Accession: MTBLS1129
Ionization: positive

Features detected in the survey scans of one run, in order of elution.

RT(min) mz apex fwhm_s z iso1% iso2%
1.99 509.216 7.1e3 3 2 43 -
1.99 258.485 6.0e3 2 - - -
1.99 239.966 5.2e3 27 1 24 -
2.00 118.122 6.6e3 21 - - -
2.00 218.151 6.5e3 6 - - -
2.00 359.538 4.9e3 2 - - -
2.00 202.013 5.1e3 121 - - -
2.01 364.873 2.6e4 2 3 56 -
2.01 70.012 5.9e3 72 - - -
2.01 546.808 4.9e3 2 - - -
2.01 300.144 8.3e3 1 2 27 -
2.02 88.951 3.0e4 1 - - -
2.02 316.051 2.9e4 1 - - -
2.02 318.877 1.5e4 3 - - -
2.02 188.918 1.4e4 2 - - -
2.02 416.213 1.3e4 2 - - -
2.02 299.044 1.2e4 2 - - -
2.02 77.037 1.1e4 1 - - -
2.02 231.907 1.0e4 21 - - -
2.02 100.110 8.6e3 2 - - -
2.02 337.197 7.0e3 1 - - -
2.02 259.984 5.0e3 1 - - -
2.02 185.023 8.2e3 57 - - -
2.02 219.135 5.1e3 2 - - -
2.03 446.201 2.2e4 2 2 43 -
2.03 430.229 1.5e4 2 1 25 -
2.03 285.152 1.4e4 2 - - -
2.03 630.344 8.1e3 2 1 31 -
2.03 329.672 5.2e3 3 - - -
2.04 297.803 1.7e4 2 - - -
2.04 426.664 1.4e4 2 - - -
2.04 348.102 1.3e4 2 - - -
2.04 427.437 1.1e4 1 - - -
2.04 352.197 1.1e4 2 - - -
2.04 438.209 8.9e3 2 2 48 -
2.04 387.186 8.1e3 2 - - -
2.04 201.122 5.6e3 3 - - -
2.04 517.260 5.5e3 3 1 35 -
2.04 405.204 5.5e3 2 - - -
2.04 465.167 5.2e3 2 - - -
2.04 408.187 1.7e4 2 - - -
2.05 215.092 1.1e4 10 - - -
2.05 434.175 6.4e3 2 - - -
2.05 343.234 6.3e3 3 - - -
2.05 129.101 5.4e3 2 - - -
2.05 214.583 3.1e4 2 - - -
2.05 195.612 1.9e4 2 - - -
2.05 204.133 1.8e4 2 1 11 -
2.05 159.091 1.6e4 2 - - -
2.05 132.080 1.4e4 2 - - -
2.05 412.196 1.4e4 2 - - -
2.05 130.064 1.4e4 2 - - -
2.05 206.071 9.0e3 2 - - -
2.05 166.091 8.4e3 2 - - -
2.05 472.237 8.2e3 2 - - -
2.05 259.140 7.5e3 2 - - -
2.05 115.052 5.7e3 3 - - -
2.06 502.256 8.7e3 3 1 42 11
2.06 245.093 6.2e3 3 - - -
2.06 431.552 5.5e3 2 3 76 -
2.06 311.123 5.1e3 3 - - -
2.06 236.995 4.8e3 3 - - -
2.07 295.128 2.7e4 2 - - -
2.07 377.669 1.1e4 2 2 35 -
2.07 716.386 4.9e3 2 - - -
2.07 255.942 1.0e4 15 - - -
2.07 360.204 5.0e3 3 3 71 -
2.08 395.906 5.2e3 3 3 74 -
2.08 443.111 5.5e3 2 - - -
2.09 405.158 3.0e4 2 1 21 -
2.09 361.170 1.3e4 2 - - -
2.09 340.073 1.2e4 3 - - -
2.09 309.166 4.9e3 2 2 36 -
2.09 218.974 5.1e3 11 - - -
2.10 331.135 8.0e3 2 - - -
2.10 333.814 7.6e3 2 - - -
2.10 257.975 6.5e3 41 - - -
2.10 448.237 5.2e3 2 - - -
2.10 383.027 5.1e3 2 - - -
2.11 481.247 3.5e4 2 2 44 -
2.11 220.117 1.5e4 2 - - -
2.11 416.212 1.2e4 2 - - -
2.11 242.097 6.1e3 1 - - -
2.11 500.220 6.1e3 2 2 40 -
2.12 272.933 7.1e3 18 - - -
2.13 298.040 6.7e3 12 - - -
2.13 252.071 1.0e4 2 - - -
2.13 281.147 7.0e3 3 - - -
2.13 165.046 6.8e3 11 - - -
2.13 334.110 6.3e3 2 - - -
2.13 377.688 6.0e3 2 - - -
2.14 327.159 6.6e3 3 - - -
2.15 231.132 3.2e4 2 - - -
2.15 461.249 2.4e4 2 1 26 -
2.15 390.211 2.3e4 2 1 20 -
2.15 250.103 1.1e4 2 2 31 -
2.15 236.073 7.5e3 5 - - -
2.15 204.133 7.3e3 2 - - -
2.15 231.630 7.2e3 2 - - -
2.15 406.703 6.6e3 2 - - -
2.15 456.243 4.8e3 3 - - -
2.15 344.685 2.6e4 2 2 35 -
2.15 201.123 1.8e4 2 - - -
2.15 540.245 1.8e4 2 2 50 -
2.15 533.258 1.4e4 2 - - -
2.15 229.118 9.7e3 2 - - -
2.15 373.148 7.5e3 2 3 58 -
2.15 532.256 7.2e3 2 2 54 -
2.15 559.215 6.6e3 2 2 52 -
2.15 488.285 6.4e3 3 - - -
2.15 341.847 6.2e3 2 3 75 -
2.15 307.838 5.1e3 1 - - -
2.15 463.753 4.9e3 2 - - -
2.16 286.106 9.0e3 2 - - -
2.16 223.105 8.9e3 2 - - -
2.16 363.658 5.3e3 2 2 45 -
2.16 404.224 1.2e4 2 3 58 -
2.17 548.809 9.7e3 2 2 59 -
2.17 489.279 7.5e3 3 2 63 -
2.17 378.857 6.3e3 1 - - -
2.17 236.999 5.3e3 4 - - -
2.17 333.209 4.8e3 2 - - -
2.18 366.211 3.1e4 2 3 54 -
2.18 273.955 9.1e3 8 - - -
2.18 326.170 5.0e3 2 - - -
2.19 430.702 1.6e4 2 2 62 -
2.19 139.017 9.0e3 39 - - -
2.19 508.254 6.3e3 2 2 50 -
2.19 306.144 6.2e3 2 - - -
2.19 355.674 5.5e3 3 - - -
2.20 207.110 1.8e4 2 1 11 -
2.20 354.218 6.9e3 2 3 50 -
2.20 232.927 6.1e3 15 - - -
2.20 332.529 1.1e4 2 3 52 -
2.20 341.779 6.8e3 2 - - -
2.20 236.995 4.7e3 4 - - -
2.20 384.558 4.7e3 3 3 71 -
2.21 516.763 1.3e4 2 - - -
2.21 324.702 9.6e3 2 - - -
2.21 288.192 6.1e3 3 - - -
2.21 427.219 6.1e3 2 - - -
2.21 200.604 1.2e4 2 - - -
2.21 400.198 9.8e3 2 1 37 -
2.21 186.556 9.4e3 3 2 37 -
2.21 195.563 8.1e3 2 - - -
2.21 218.148 6.3e3 3 - - -
2.21 235.119 5.8e3 3 - - -
2.21 247.125 4.8e3 3 - - -
2.22 203.066 2.0e4 2 - - -
2.22 120.080 1.9e4 2 1 10 -
2.22 232.154 1.7e4 2 - - -
2.22 132.102 1.1e4 2 - - -
2.22 349.209 1.0e4 2 1 19 -
2.22 429.241 6.3e3 1 3 52 -
2.22 413.705 6.2e3 2 2 44 -
2.22 446.738 5.7e3 3 - - -
2.22 421.161 5.4e3 2 - - -
2.22 372.112 4.9e3 3 - - -
2.22 379.229 4.7e3 2 - - -
2.22 637.292 2.2e4 2 1 30 -
2.22 373.198 2.1e4 2 2 37 -
2.22 615.310 1.8e4 2 1 37 -
2.22 417.245 1.2e4 2 1 22 -
2.22 604.291 6.9e3 2 - - -
2.22 345.210 6.0e3 2 2 37 -
2.22 716.247 5.4e3 2 - - -
2.23 213.158 3.7e4 2 - - -
2.23 365.557 3.4e4 2 - - -
2.23 430.229 2.4e4 2 1 21 -
2.23 376.196 1.9e4 2 2 46 -
2.23 185.164 1.5e4 3 1 12 -
2.23 388.152 1.3e4 2 2 34 -
2.23 392.170 1.1e4 2 2 43 -
2.23 767.359 1.1e4 2 1 38 -
2.23 751.389 8.2e3 2 1 40 -
2.23 359.262 6.4e3 2 - - -
2.23 517.493 6.3e3 2 - - -
2.23 328.158 6.0e3 2 3 63 -
2.23 377.194 5.6e3 1 - - -
2.23 300.191 5.0e3 3 - - -
2.23 411.142 4.7e3 2 - - -
2.23 395.170 1.3e4 2 2 48 -
2.23 334.649 1.3e4 3 - - -
2.23 403.159 1.2e4 3 2 47 -
2.23 419.213 7.3e3 2 - - -
2.23 491.729 6.4e3 2 2 55 -
2.24 531.241 8.1e3 2 - - -
2.24 606.317 3.1e4 2 2 61 -
2.24 546.789 1.7e4 2 2 50 -
2.24 417.197 1.6e4 2 3 62 -
2.24 424.697 9.5e3 2 - - -
2.24 426.212 7.1e3 3 - - -
2.24 398.545 6.8e3 1 3 71 -
2.24 625.289 5.6e3 2 2 53 -
2.25 296.155 8.1e3 2 - - -
2.25 420.257 5.0e3 2 - - -
2.26 480.261 2.8e4 2 2 41 -
2.26 532.285 1.6e4 2 1 32 -
2.26 390.212 1.6e4 2 - - -
2.26 466.217 1.3e4 2 2 50 -
2.26 303.160 1.3e4 2 2 25 -
2.26 285.622 1.3e4 2 - - -
2.26 576.253 7.9e3 2 1 36 -
2.26 270.191 5.1e3 3 - - -
2.26 403.875 2.4e4 2 3 57 -
2.26 266.648 2.2e4 2 - - -
2.26 391.431 1.3e4 2 3 39 -
2.26 605.311 1.1e4 2 2 53 -
2.26 461.241 1.1e4 2 - - -
2.26 537.307 8.1e3 2 - - -
2.26 624.286 5.3e3 2 2 68 -
2.27 368.217 3.1e4 2 2 33 -
2.27 332.218 5.6e3 1 - - -
2.27 318.176 3.2e4 2 3 51 -
2.27 229.152 1.0e4 2 - - -
2.27 414.169 9.1e3 2 2 46 -
2.27 330.824 7.9e3 2 3 70 -
2.27 312.170 7.7e3 1 3 45 -
2.27 387.188 6.8e3 3 2 37 -
2.27 462.231 6.6e3 3 2 33 -
2.27 495.728 6.4e3 3 - - -
2.27 502.247 5.8e3 3 - - -
2.27 262.136 5.6e3 2 - - -
2.27 451.266 5.5e3 2 - - -
2.28 555.790 1.1e4 2 2 61 -
2.28 487.321 6.1e3 3 - - -
2.28 604.288 5.9e3 2 2 53 -
2.28 626.274 5.4e3 2 - - -
2.28 291.101 1.7e4 2 - - -
2.28 290.171 1.2e4 2 - - -
2.28 159.075 5.5e3 2 - - -
2.28 370.863 5.4e3 3 3 59 -
2.29 366.195 1.3e4 3 - - -
2.29 366.524 7.8e3 2 - - -
2.29 207.111 6.6e3 4 - - -
2.29 427.903 2.2e4 2 - - -
2.29 359.659 1.8e4 2 2 34 -
2.29 680.358 1.2e4 5 1 39 -
2.29 440.551 6.2e3 2 - - -
2.29 641.346 6.0e3 2 - - -
2.29 557.787 5.7e3 2 2 65 -
2.30 298.096 2.1e4 3 1 14 -
2.30 392.709 2.1e4 2 - - -
2.30 392.959 2.0e4 2 - - -
2.30 314.369 1.2e4 2 - - -
2.30 239.149 1.0e4 2 - - -
2.30 314.567 9.4e3 2 - - -
2.30 523.270 9.3e3 2 - - -
2.30 393.205 7.9e3 2 - - -
2.30 235.109 6.8e3 6 - - -
2.30 354.210 5.3e3 3 2 41 -
2.30 345.149 1.4e4 2 - - -
2.30 394.946 9.9e3 2 2 40 -
2.30 347.690 7.9e3 2 - - -
2.30 136.061 7.9e3 3 - - -
2.30 440.757 6.5e3 2 - - -
2.30 362.710 6.3e3 2 2 41 -
2.30 439.221 5.3e3 2 2 51 -
2.31 142.976 2.6e4 24 - - -
2.31 641.836 1.5e4 2 2 71 -
2.31 394.951 9.9e3 2 2 40 -
2.31 440.877 9.7e3 2 - - -
2.31 395.197 8.2e3 2 - - -
2.31 597.313 6.5e3 3 2 52 -
2.31 356.193 1.8e4 2 2 35 -
2.31 390.489 1.3e4 2 3 61 -
2.31 585.226 9.2e3 2 2 57 -
2.31 449.691 8.1e3 2 - - -
2.31 346.860 6.1e3 2 - - -
2.31 546.783 5.3e3 2 - - -
2.31 577.246 4.8e3 2 - - -
2.32 334.156 1.3e4 3 2 29 -
2.32 200.602 5.6e3 4 - - -
2.32 629.360 3.2e4 2 1 30 -
2.32 348.176 2.9e4 2 - - -
2.32 537.785 2.7e4 2 2 56 -
2.32 547.215 7.0e3 2 1 27 -
2.32 293.089 5.6e3 2 2 37 -
2.33 651.340 1.4e4 2 - - -
2.33 346.222 6.9e3 2 - - -
2.33 229.152 6.6e3 2 - - -
2.33 115.053 3.6e4 2 1 12 -
2.33 485.358 3.5e4 2 1 25 -
2.33 289.049 2.8e4 2 - - -
2.33 227.078 2.6e4 2 - - -
2.33 142.065 2.5e4 2 - - -
2.33 130.064 2.3e4 2 1 13 -
2.33 243.181 2.0e4 3 - - -
2.33 306.038 1.2e4 2 - - -
2.33 160.075 1.1e4 3 - - -
2.33 447.132 1.0e4 2 - - -
2.33 91.054 6.8e3 2 - - -
2.33 622.069 6.0e3 3 - - -
2.33 341.013 5.8e3 2 - - -
2.34 243.041 1.3e4 2 1 15 -
2.34 622.324 1.0e4 3 - - -
2.34 438.584 8.5e3 2 3 63 -
2.34 372.999 7.7e3 2 - - -
2.34 498.064 5.3e3 3 - - -
2.34 302.082 4.7e3 2 - - -
2.34 284.068 7.3e3 3 - - -
2.34 622.578 6.5e3 4 - - -
2.35 279.089 9.5e3 3 - - -
2.35 472.250 6.5e3 2 - - -
2.35 590.313 2.0e4 2 1 21 -
2.35 416.244 1.9e4 3 2 43 -
2.35 590.060 1.7e4 3 2 79 -
2.35 414.906 8.5e3 2 3 69 -
2.35 472.454 8.0e3 3 - - -
2.35 472.657 6.5e3 2 - - -
2.35 398.719 6.4e3 2 - - -
2.35 594.806 5.3e3 3 2 72 -
2.36 325.522 2.7e4 2 3 58 -
2.36 708.362 2.1e4 2 2 46 -
2.36 487.770 1.9e4 2 2 48 -
2.36 566.897 1.4e4 3 - - -
2.36 708.106 1.3e4 2 2 125 -
2.36 567.088 1.2e4 3 - - -
2.36 566.693 1.1e4 2 - - -
2.36 520.746 7.9e3 2 - - -
2.36 472.257 7.2e3 3 - - -
2.36 574.484 6.8e3 2 - - -
2.36 487.262 6.3e3 2 - - -
2.36 394.216 6.0e3 2 - - -
2.36 717.847 5.7e3 2 - - -
2.36 422.150 5.5e3 2 2 37 -
2.36 547.637 5.3e3 2 - - -
2.36 506.746 5.3e3 2 2 55 -
2.36 574.675 5.1e3 2 - - -
2.36 236.070 4.9e3 11 - - -
2.36 574.286 4.8e3 3 - - -
2.37 567.094 1.2e4 3 - - -
2.37 456.732 4.8e3 3 - - -
2.37 734.300 1.7e4 2 1 30 -
2.37 386.628 1.7e4 2 2 39 -
2.37 593.327 1.3e4 7 - - -
2.37 298.171 5.4e3 3 - - -
2.37 456.478 5.1e3 3 - - -
2.38 236.999 5.1e3 4 - - -
2.38 335.858 4.9e3 2 3 54 -
2.38 114.091 1.7e4 2 - - -
2.38 372.219 1.1e4 2 2 35 -
2.38 273.955 6.8e3 4 - - -
2.39 534.288 2.1e4 2 3 87 -
2.39 350.599 7.8e3 2 - - -
2.39 273.951 7.2e3 5 - - -
2.39 165.047 6.3e3 5 - - -
2.39 400.972 1.2e4 3 2 36 -
2.39 401.222 1.2e4 2 - - -
2.39 255.945 1.1e4 4 - - -
2.39 364.614 9.9e3 2 - - -
2.39 690.274 9.7e3 2 1 30 -
2.39 417.892 5.9e3 2 3 83 -
2.40 449.688 3.1e4 2 1 16 -
2.40 312.781 1.2e4 2 3 38 -
2.40 629.325 1.1e4 2 - - -
2.40 159.092 8.2e3 2 - - -
2.40 468.664 8.0e3 2 2 49 -
2.40 448.262 6.4e3 2 - - -
2.40 218.151 6.3e3 3 - - -
2.40 459.245 5.8e3 3 2 44 -
2.40 437.261 3.5e4 2 2 47 -
2.40 449.692 2.6e4 3 1 18 -
2.40 262.120 2.4e4 2 - - -
2.40 573.307 1.6e4 2 2 63 -
2.40 692.039 5.5e3 2 3 96 -
2.41 472.926 5.3e3 2 3 82 -
2.41 604.291 9.4e3 2 1 35 -
2.41 360.681 9.1e3 2 - - -
2.41 321.622 8.7e3 3 - - -
2.41 360.936 8.1e3 2 - - -
2.41 480.573 7.6e3 2 - - -
2.41 346.218 4.8e3 2 - - -
2.42 663.334 3.0e4 2 2 73 -
2.42 261.143 2.8e4 2 - - -
2.42 655.851 2.7e4 2 2 62 -
2.42 332.425 2.2e4 2 - - -
2.42 596.321 1.7e4 2 2 71 -
2.42 341.908 1.7e4 2 - - -
2.42 450.553 1.2e4 2 3 41 -
2.42 389.544 1.2e4 2 3 60 -
2.42 442.772 1.1e4 1 3 47 -
2.42 337.916 7.4e3 2 - - -
2.42 583.809 7.0e3 2 2 80 -
2.42 272.933 7.0e3 9 - - -
2.42 431.567 7.0e3 2 3 72 -
2.42 328.170 6.6e3 2 - - -
2.42 368.227 6.6e3 2 - - -
2.42 329.694 5.9e3 2 2 54 -
2.42 462.865 5.9e3 2 3 63 -
2.42 338.166 5.7e3 2 - - -
2.42 448.576 5.0e3 2 - - -
2.42 616.785 4.8e3 2 - - -
2.42 466.924 4.7e3 2 - - -
2.42 400.159 4.7e3 2 - - -
2.42 455.210 2.7e4 2 3 68 -
2.42 332.171 2.5e4 2 2 28 -
2.42 341.659 2.3e4 2 - - -
2.42 450.213 2.1e4 2 - - -
2.42 476.197 1.1e4 2 - - -
